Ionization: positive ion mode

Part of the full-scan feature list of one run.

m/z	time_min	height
429.368	5.43	2.1e4
177.951	5.43	4.3e3
346.197	5.44	1.6e4
238.109	5.45	2.2e4
459.465	5.45	2.0e4
159.075	5.45	7.2e3
307.127	5.45	5.6e3
482.323	5.45	4.6e3
521.219	5.45	3.5e3
217.104	5.45	3.2e3
325.138	5.45	6.6e3
230.119	5.45	3.8e3
256.954	5.46	3.5e3
277.216	5.48	6.5e3
351.184	5.48	3.7e3
335.218	5.49	1.1e4
337.234	5.49	8.1e3
295.226	5.49	5.0e3
293.208	5.50	6.2e3
237.002	5.50	4.5e3
225.090	5.50	9.7e3
219.896	5.50	3.2e3
231.904	5.51	6.4e3
88.951	5.51	2.0e4
188.919	5.51	1.4e4
316.055	5.51	1.4e4
212.070	5.51	7.0e3
100.110	5.51	5.3e3
192.940	5.51	5.3e3
77.038	5.51	4.3e3
216.950	5.51	3.2e3
539.210	5.52	9.6e3
272.933	5.52	8.4e3
218.974	5.52	3.1e3
273.951	5.52	3.0e3
255.942	5.52	1.3e4
391.245	5.52	1.1e4
258.278	5.53	3.1e3
357.278	5.53	9.0e3
531.268	5.53	8.4e3
318.301	5.53	6.5e3
282.903	5.53	4.0e3
459.376	5.54	7.0e3
318.297	5.54	6.6e3
225.911	5.54	3.9e3
459.381	5.54	6.9e3
256.171	5.55	6.4e3
256.954	5.55	3.7e3
176.554	5.55	3.6e3
256.168	5.55	6.8e3
255.945	5.56	1.1e4
73.532	5.56	4.8e3
229.139	5.57	3.4e3
455.382	5.58	8.5e3
218.148	5.58	4.6e3
603.539	5.58	3.6e3
125.083	5.58	3.6e3
786.598	5.59	3.2e3
409.341	5.60	4.5e3
219.899	5.61	3.3e3
255.945	5.61	1.1e4
175.132	5.61	6.9e3
790.555	5.61	3.6e3
382.312	5.62	1.4e4
383.321	5.62	3.3e3
277.178	5.62	4.1e3
349.198	5.62	3.4e3
357.277	5.63	1.4e4
301.152	5.63	5.0e3
319.158	5.64	5.1e3
303.191	5.64	4.2e3
245.189	5.64	3.9e3
342.170	5.64	3.8e3
236.640	5.64	3.1e3
279.092	5.64	8.6e3
229.142	5.64	3.6e3
350.254	5.65	4.8e3
177.951	5.66	3.4e3
290.945	5.66	3.3e3
218.151	5.67	4.8e3
228.267	5.68	8.5e3
437.346	5.68	3.5e3
229.139	5.68	3.5e3
256.958	5.68	3.4e3
325.198	5.69	4.6e3
125.086	5.70	3.5e3
257.979	5.71	3.2e3
264.268	5.71	1.1e4
282.583	5.71	7.6e3
384.239	5.71	4.8e3
306.298	5.71	3.0e3
262.143	5.72	8.9e3
177.953	5.72	3.9e3
507.312	5.72	3.7e3
485.333	5.72	1.2e4
225.911	5.72	4.4e3
406.341	5.73	1.6e4
99.512	5.73	3.6e3
359.214	5.73	7.8e3
149.058	5.74	1.6e4
125.083	5.74	3.6e3
416.336	5.75	5.3e3
236.999	5.75	4.8e3
354.280	5.75	3.8e3
445.339	5.75	3.5e3
255.942	5.76	1.1e4
790.552	5.76	3.2e3
282.903	5.77	4.1e3
225.914	5.77	4.1e3
255.010	5.79	3.1e3
272.936	5.79	7.4e3
786.600	5.80	3.5e3
446.330	5.80	3.1e3
272.933	5.80	8.0e3
494.323	5.80	4.9e3
400.277	5.80	3.8e3
372.309	5.81	5.2e3
304.298	5.81	1.1e4
225.911	5.81	4.3e3
125.087	5.81	4.1e3
354.282	5.81	3.5e3
432.418	5.82	3.3e3
168.024	5.82	3.4e3
277.236	5.84	9.1e3
322.294	5.84	6.7e3
256.299	5.84	5.4e3
315.192	5.84	3.2e3
603.534	5.84	4.2e3
282.903	5.84	4.0e3
229.139	5.85	3.6e3
343.245	5.85	1.7e4
325.197	5.85	1.1e4
321.263	5.85	9.0e3
265.216	5.85	7.1e3
302.305	5.86	1.9e4
511.158	5.86	1.5e4
527.130	5.86	9.3e3
284.295	5.86	6.2e3
415.351	5.87	1.2e4
413.349	5.87	3.4e3
280.232	5.87	3.2e3
279.233	5.88	1.7e4
355.209	5.88	6.9e3
391.244	5.89	1.2e4
272.936	5.89	7.4e3
126.994	5.89	4.5e3
296.296	5.90	4.3e3
257.975	5.90	3.2e3
293.209	5.90	3.2e3
263.201	5.91	3.2e3
236.999	5.92	4.9e3
442.353	5.92	3.5e3
414.758	5.92	3.1e3
790.567	5.92	3.1e3
255.942	5.93	1.1e4
291.196	5.93	6.7e3
256.954	5.93	3.7e3
99.512	5.94	4.2e3
218.148	5.95	4.3e3
272.933	5.96	7.1e3
229.139	5.96	3.9e3
398.327	5.97	4.4e3
790.554	5.97	3.7e3
409.343	5.97	5.8e3
126.990	5.99	5.4e3
457.402	6.00	8.4e3
263.198	6.00	5.0e3
303.192	6.01	4.3e3
88.951	6.01	2.1e4
316.056	6.01	1.3e4
318.879	6.01	1.2e4
188.918	6.01	1.2e4
231.907	6.01	1.1e4
280.096	6.01	6.4e3
100.111	6.01	4.9e3
77.038	6.01	4.6e3
273.955	6.01	4.5e3
259.991	6.01	3.2e3
216.951	6.01	3.1e3
459.355	6.02	1.5e4
255.945	6.02	1.2e4
104.106	6.02	7.2e3
520.337	6.02	1.9e4
605.549	6.02	7.4e3
544.338	6.02	6.6e3
279.647	6.03	5.3e3
279.092	6.03	9.3e3
327.076	6.03	4.3e3
359.210	6.05	4.0e3
256.954	6.05	3.4e3
330.336	6.07	7.2e3
279.233	6.07	5.7e3
218.151	6.07	4.3e3
289.153	6.07	4.0e3
399.770	6.07	3.1e3
125.084	6.08	4.5e3
303.232	6.09	1.5e4
448.343	6.09	1.4e4
236.999	6.09	4.1e3
285.221	6.09	3.3e3
126.990	6.10	4.8e3
424.342	6.10	2.2e4
225.911	6.10	4.8e3
125.087	6.10	4.2e3
272.936	6.11	7.0e3
282.903	6.11	4.5e3
235.169	6.11	1.1e4
269.210	6.13	3.8e3
286.307	6.13	3.0e3
309.207	6.14	3.1e3
319.223	6.15	9.4e3
367.281	6.15	3.5e3
327.232	6.15	1.1e4
301.074	6.15	4.3e3
358.204	6.16	9.9e3
261.219	6.16	5.5e3
335.188	6.16	1.9e4
317.178	6.16	1.4e4
267.648	6.16	9.6e3
342.224	6.16	6.5e3
353.198	6.16	6.3e3
465.145	6.16	3.8e3
243.210	6.16	3.3e3
104.106	6.17	9.3e3
515.273	6.17	8.6e3
237.002	6.17	4.0e3
518.320	6.17	5.1e3
341.207	6.17	3.8e3
457.277	6.18	4.9e3
291.232	6.18	4.8e3
354.283	6.18	3.1e3
126.994	6.18	4.1e3
332.331	6.21	3.6e3
125.087	6.22	4.9e3
272.936	6.23	6.4e3
413.265	6.23	3.0e3
285.221	6.23	1.1e4
126.989	6.23	4.0e3
343.224	6.24	5.9e3
796.537	6.25	1.1e4
373.233	6.25	4.6e3
237.002	6.25	4.0e3
255.942	6.25	9.3e3
61.008	6.25	8.1e3
267.210	6.25	4.0e3
757.468	6.26	1.2e4
341.179	6.26	7.6e3
253.235	6.26	3.3e3
331.178	6.27	5.7e3
143.090	6.27	3.2e3
336.310	6.27	2.0e4
329.207	6.27	6.0e3
280.235	6.27	5.4e3
375.206	6.27	5.3e3
401.288	6.27	3.7e3
736.514	6.27	3.5e3
399.767	6.27	3.1e3
335.278	6.28	2.2e4
151.097	6.28	8.2e3
358.262	6.28	6.7e3
165.106	6.28	3.7e3
337.311	6.28	3.5e3
691.463	6.28	4.1e3
736.521	6.28	3.8e3
454.291	6.28	3.7e3
729.417	6.28	3.4e3
380.332	6.29	1.8e4
647.435	6.29	8.7e3
664.726	6.29	5.3e3
179.141	6.29	3.6e3
692.489	6.30	6.6e3
685.389	6.30	5.6e3
664.720	6.30	5.5e3
301.635	6.31	4.4e3
177.954	6.31	3.6e3
580.291	6.31	2.1e4
276.650	6.31	1.4e4
603.408	6.31	1.2e4
309.623	6.31	1.1e4
478.327	6.31	7.3e3
620.690	6.32	1.1e4
641.362	6.32	8.6e3
648.466	6.32	8.5e3
374.195	6.32	3.6e3
564.314	6.32	3.5e3
105.109	6.32	3.3e3
277.216	6.32	2.3e4
402.358	6.32	8.3e3
321.182	6.32	4.9e3
604.436	6.33	1.3e4
597.338	6.33	9.8e3
295.226	6.33	7.2e3
402.354	6.33	7.2e3
559.382	6.33	1.8e4
576.655	6.33	1.5e4
435.309	6.33	8.0e3
299.170	6.33	5.6e3
560.411	6.34	1.6e4
365.135	6.34	1.4e4
329.245	6.34	3.5e3
400.340	6.35	1.9e4
532.618	6.35	1.2e4
332.331	6.35	1.8e4
553.311	6.35	9.6e3
237.002	6.35	3.3e3
488.583	6.36	5.7e3
437.197	6.36	5.4e3
516.386	6.36	2.0e4
399.250	6.36	1.5e4
509.285	6.36	7.9e3
272.936	6.36	6.3e3
517.385	6.36	5.4e3
341.207	6.36	4.9e3
255.144	6.36	4.0e3
236.999	6.36	3.7e3
319.224	6.36	3.3e3
465.258	6.37	6.1e3
315.180	6.37	4.8e3
271.154	6.37	8.6e3
405.467	6.37	4.8e3
301.216	6.37	4.6e3
377.206	6.37	4.5e3
449.506	6.37	3.4e3
327.240	6.38	1.2e4
384.308	6.38	1.1e4
400.309	6.38	1.5e4
356.280	6.38	5.1e3
463.263	6.39	3.8e3
359.197	6.39	7.9e3
278.218	6.39	3.6e3
359.191	6.40	7.6e3
125.083	6.40	4.5e3
343.221	6.40	4.4e3
126.990	6.40	4.2e3
603.530	6.40	3.4e3
284.330	6.42	1.1e4
283.223	6.42	3.9e3
229.139	6.42	3.8e3
329.247	6.42	6.3e3
218.151	6.43	4.2e3
272.933	6.43	5.8e3
372.347	6.45	6.4e3
368.255	6.45	8.4e3
234.040	6.46	3.5e3
229.142	6.46	3.5e3
544.337	6.46	4.4e3
761.584	6.46	4.2e3
280.653	6.47	1.1e4
266.284	6.47	4.5e3
238.627	6.47	2.2e4
460.280	6.47	2.1e4
433.201	6.47	1.3e4
476.245	6.47	1.3e4
438.512	6.47	9.2e3
504.344	6.47	6.3e3
437.372	6.47	3.8e3
257.601	6.47	3.2e3
560.411	6.48	3.7e3
456.213	6.48	3.6e3
260.658	6.48	1.4e4
502.325	6.49	1.5e4
279.092	6.49	9.2e3
301.625	6.49	4.1e3
268.656	6.49	3.9e3
502.329	6.49	1.6e4
564.297	6.49	7.1e3
758.566	6.49	6.1e3
480.566	6.49	4.7e3
88.951	6.51	2.1e4
332.332	6.51	1.4e4
188.918	6.51	1.3e4
318.878	6.51	1.2e4
231.907	6.51	9.4e3
151.034	6.51	9.4e3
280.099	6.51	6.1e3
77.038	6.51	5.4e3
100.111	6.51	4.6e3
359.192	6.52	4.8e3
167.548	6.52	3.2e3
341.183	6.52	3.1e3
263.237	6.52	3.0e3
300.992	6.52	9.2e3
363.318	6.52	6.1e3
406.270	6.54	1.2e4
305.247	6.54	1.2e4
236.999	6.54	3.4e3
301.140	6.55	9.7e3
383.406	6.55	4.3e3
165.046	6.55	3.7e3
399.178	6.55	7.8e3
375.250	6.55	5.2e3
279.233	6.56	4.6e3
259.153	6.56	3.5e3
355.067	6.56	3.2e3
371.103	6.56	3.8e3
790.555	6.56	3.4e3
218.151	6.57	3.2e3
326.380	6.58	4.3e3
218.148	6.59	3.3e3
125.084	6.60	5.3e3
